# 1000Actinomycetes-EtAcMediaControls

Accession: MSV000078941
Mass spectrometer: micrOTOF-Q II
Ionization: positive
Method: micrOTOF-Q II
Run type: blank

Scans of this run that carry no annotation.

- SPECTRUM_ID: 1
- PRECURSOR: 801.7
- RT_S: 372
"Ion m/z","height (%)"
"227.0","7"
"362.9","5"
"537.5","8"
"559.5","5"
"801.7","100"

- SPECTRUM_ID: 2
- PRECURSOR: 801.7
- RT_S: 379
"Ion m/z","height (%)"
"227.0","9"
"430.9","4"
"523.5","7"
"537.5","5"
"545.5","5"
"801.7","100"

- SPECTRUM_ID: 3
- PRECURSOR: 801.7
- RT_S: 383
"Ion m/z","height (%)"
"227.0","6"
"537.5","4"
"559.5","5"
"801.7","100"

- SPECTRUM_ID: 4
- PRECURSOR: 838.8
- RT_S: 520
"Ion m/z","height (%)"
"227.0","100"
"228.0","5"
"294.9","18"
"362.9","100"
"363.9","7"
"430.9","88"
"498.9","22"
"566.9","11"
"634.9","8"
